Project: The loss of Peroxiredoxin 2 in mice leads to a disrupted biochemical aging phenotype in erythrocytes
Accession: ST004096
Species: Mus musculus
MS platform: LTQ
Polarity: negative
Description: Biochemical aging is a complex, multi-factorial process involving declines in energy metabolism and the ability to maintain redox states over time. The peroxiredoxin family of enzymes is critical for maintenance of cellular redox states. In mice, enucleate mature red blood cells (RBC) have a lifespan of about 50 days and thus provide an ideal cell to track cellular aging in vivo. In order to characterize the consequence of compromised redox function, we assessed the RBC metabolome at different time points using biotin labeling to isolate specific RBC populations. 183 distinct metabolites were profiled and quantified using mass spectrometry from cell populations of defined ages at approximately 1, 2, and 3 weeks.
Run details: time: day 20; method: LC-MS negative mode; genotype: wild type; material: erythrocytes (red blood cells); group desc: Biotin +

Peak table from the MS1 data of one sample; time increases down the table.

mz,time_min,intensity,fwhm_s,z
258.4,7.06,2.1e3,2,-
220.3,7.06,1.1e3,5,-
315.2,7.07,1.1e3,7,-
350.7,7.08,1.3e3,4,-
338.5,7.10,1.5e3,2,1
270.4,7.10,1.8e3,7,-
274.2,7.10,1.2e3,6,-
268.6,7.11,1.5e3,7,-
324.4,7.11,1.1e3,2,-
194.2,7.12,2.5e3,11,-
328.6,7.12,1.1e3,6,-
326.6,7.12,1.0e3,5,-
311.2,7.13,1.2e3,3,-
373.2,7.13,1.2e3,6,-
333.5,7.13,1.0e3,4,-
372.7,7.14,1.3e3,16,-
272.8,7.15,1.4e3,6,-
351.4,7.16,1.6e3,4,-
280.2,7.17,1.3e3,11,-
226.2,7.17,1.2e3,12,-
295.0,7.18,1.3e3,10,-
315.6,7.18,9.4e2,6,-
406.9,7.19,1.2e3,3,-
268.5,7.20,1.0e3,2,-
332.5,7.20,1.0e3,10,-
314.2,7.22,1.5e3,5,-
286.7,7.23,1.5e3,5,-
314.7,7.24,1.4e3,3,-
260.0,7.25,1.4e3,8,-
326.8,7.25,1.2e3,2,-
330.5,7.26,1.7e3,8,-
272.4,7.26,1.0e3,4,-
192.2,7.26,2.1e3,3,-
287.7,7.26,1.6e3,7,-
222.4,7.27,2.4e3,8,-
111.3,7.33,2.5e3,5,-
268.4,7.34,1.2e3,4,-
312.9,7.34,1.0e3,5,-
328.5,7.35,9.8e2,4,-
303.1,7.46,1.3e3,2,-
